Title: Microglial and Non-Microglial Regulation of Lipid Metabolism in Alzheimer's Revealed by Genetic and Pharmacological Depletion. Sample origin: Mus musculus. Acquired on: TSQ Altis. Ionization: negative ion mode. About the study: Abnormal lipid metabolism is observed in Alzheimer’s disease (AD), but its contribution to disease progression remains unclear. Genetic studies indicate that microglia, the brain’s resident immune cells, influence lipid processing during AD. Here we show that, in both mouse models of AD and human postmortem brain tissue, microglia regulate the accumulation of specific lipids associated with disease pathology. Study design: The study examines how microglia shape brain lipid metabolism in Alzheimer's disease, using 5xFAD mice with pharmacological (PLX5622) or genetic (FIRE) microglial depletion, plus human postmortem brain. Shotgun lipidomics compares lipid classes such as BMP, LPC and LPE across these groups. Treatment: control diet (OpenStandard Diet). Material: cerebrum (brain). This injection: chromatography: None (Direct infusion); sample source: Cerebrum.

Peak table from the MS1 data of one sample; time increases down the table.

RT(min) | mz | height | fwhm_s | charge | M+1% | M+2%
0.24 | 638.0 | 5.9e4 | 10 | - | - | -
0.24 | 701.3 | 5.5e4 | 5 | - | - | -
0.24 | 953.7 | 5.1e4 | 4 | - | - | -
0.24 | 938.8 | 4.9e4 | 5 | - | - | -
0.25 | 691.7 | 1.4e5 | 4 | - | - | -
0.25 | 919.7 | 1.1e5 | 6 | 1 | 86 | -
0.25 | 833.8 | 1.1e5 | 3 | - | - | -
0.25 | 669.7 | 1.0e5 | 15 | - | - | -
0.25 | 665.6 | 9.6e4 | 13 | - | - | -
0.25 | 655.6 | 9.4e4 | 11 | - | - | -
0.25 | 955.1 | 9.1e4 | 5 | - | - | -
0.25 | 855.4 | 9.1e4 | 3 | - | - | -
0.25 | 575.9 | 8.3e4 | 9 | - | - | -
0.25 | 677.6 | 7.8e4 | 5 | - | - | -
0.25 | 717.7 | 7.4e4 | 9 | - | - | -
0.25 | 610.7 | 7.2e4 | 7 | - | - | -
0.25 | 923.8 | 7.2e4 | 7 | 1 | 72 | -
0.25 | 699.4 | 6.8e4 | 4 | - | - | -
0.25 | 971.9 | 6.1e4 | 4 | - | - | -
0.26 | 738.4 | 1.2e5 | 12 | - | - | -
0.26 | 670.4 | 1.2e5 | 4 | 1 | 70 | -
0.26 | 730.8 | 1.0e5 | 7 | - | - | -
0.26 | 811.2 | 9.7e4 | 4 | - | - | -
0.26 | 671.8 | 9.3e4 | 18 | - | - | -
0.26 | 663.3 | 8.9e4 | 5 | - | - | -
0.26 | 981.2 | 8.8e4 | 3 | - | - | -
0.26 | 595.9 | 7.8e4 | 9 | - | - | -
0.26 | 798.4 | 7.3e4 | 4 | - | - | -
0.26 | 631.9 | 7.3e4 | 12 | - | - | -
0.26 | 594.7 | 6.9e4 | 15 | - | - | -
0.26 | 941.1 | 6.0e4 | 6 | 1 | 85 | -
0.26 | 990.8 | 5.1e4 | 8 | - | - | -
0.26 | 569.5 | 4.8e4 | 2 | - | - | -
0.26 | 733.3 | 4.8e4 | 4 | - | - | -
0.26 | 987.8 | 4.6e4 | 3 | - | - | -
0.27 | 524.8 | 1.5e5 | 14 | - | - | -
0.27 | 526.8 | 1.4e5 | 18 | - | - | -
0.27 | 867.6 | 1.1e5 | 5 | - | - | -
0.27 | 826.8 | 1.1e5 | 4 | 1 | 63 | -
0.27 | 726.3 | 1.1e5 | 12 | - | - | -
0.27 | 614.4 | 1.1e5 | 7 | - | - | -
0.27 | 700.6 | 1.0e5 | 5 | - | - | -
0.27 | 667.9 | 1.0e5 | 2 | - | - | -
0.27 | 883.2 | 9.9e4 | 7 | - | - | -
0.27 | 865.0 | 9.1e4 | 8 | - | - | -
0.27 | 531.8 | 8.3e4 | 12 | - | - | -
0.27 | 896.5 | 8.2e4 | 4 | - | - | -
0.27 | 624.9 | 8.0e4 | 4 | - | - | -
0.27 | 783.1 | 8.0e4 | 11 | - | - | -
0.27 | 651.4 | 7.9e4 | 6 | - | - | -
0.27 | 741.3 | 7.8e4 | 9 | - | - | -
0.27 | 911.6 | 7.6e4 | 7 | - | - | -
0.27 | 782.3 | 7.6e4 | 7 | - | - | -
0.27 | 859.6 | 7.5e4 | 8 | - | - | -
0.27 | 647.8 | 7.1e4 | 13 | - | - | -
0.27 | 507.7 | 6.7e4 | 16 | - | - | -
0.27 | 998.4 | 5.4e4 | 10 | - | - | -
0.27 | 956.9 | 4.3e4 | 7 | - | - | -
0.28 | 816.1 | 8.9e4 | 8 | - | - | -
0.28 | 606.1 | 8.1e4 | 5 | - | - | -
0.28 | 809.1 | 7.5e4 | 5 | - | - | -
0.28 | 714.6 | 7.3e4 | 18 | - | - | -
0.28 | 977.1 | 6.3e4 | 9 | - | - | -
0.28 | 654.3 | 5.9e4 | 5 | - | - | -
0.28 | 590.3 | 5.6e4 | 4 | - | - | -
0.28 | 950.6 | 5.5e4 | 3 | - | - | -
0.28 | 932.9 | 5.0e4 | 6 | - | - | -
0.28 | 738.8 | 1.3e5 | 7 | - | - | -
0.28 | 681.5 | 1.1e5 | 9 | - | - | -
0.28 | 848.1 | 1.1e5 | 5 | - | - | -
0.28 | 658.2 | 9.6e4 | 7 | - | - | -
0.28 | 584.7 | 9.0e4 | 10 | - | - | -
0.28 | 903.3 | 9.0e4 | 2 | - | - | -
0.28 | 711.9 | 8.7e4 | 5 | - | - | -
0.28 | 851.5 | 8.7e4 | 14 | - | - | -
0.28 | 633.3 | 8.5e4 | 8 | - | - | -
0.28 | 653.0 | 7.8e4 | 8 | - | - | -
0.28 | 873.7 | 6.8e4 | 5 | - | - | -
0.28 | 960.9 | 6.6e4 | 5 | - | - | -
0.28 | 959.8 | 6.1e4 | 6 | - | - | -
0.28 | 952.8 | 5.8e4 | 9 | - | - | -
0.28 | 512.5 | 5.4e4 | 6 | - | - | -
0.28 | 711.2 | 4.7e4 | 5 | - | - | -
0.28 | 929.7 | 4.7e4 | 6 | - | - | -
0.29 | 742.3 | 1.3e5 | 7 | - | - | -
0.29 | 785.5 | 1.0e5 | 5 | - | - | -
0.29 | 936.8 | 8.8e4 | 3 | - | - | -
0.29 | 725.6 | 8.5e4 | 15 | - | - | -
0.29 | 551.8 | 8.4e4 | 13 | - | - | -
0.29 | 898.7 | 8.3e4 | 4 | - | - | -
0.29 | 873.3 | 7.8e4 | 7 | 1 | 79 | -
0.29 | 987.3 | 7.5e4 | 4 | - | - | -
0.29 | 646.8 | 6.5e4 | 14 | - | - | -
0.29 | 944.5 | 6.4e4 | 6 | - | - | -
0.30 | 591.7 | 1.3e5 | 4 | - | - | -
0.30 | 736.4 | 1.3e5 | 3 | - | - | -
0.30 | 752.5 | 1.3e5 | 10 | - | - | -
0.30 | 685.5 | 1.3e5 | 4 | - | - | -
0.30 | 578.7 | 1.1e5 | 15 | - | - | -
0.30 | 692.7 | 1.0e5 | 12 | - | - | -
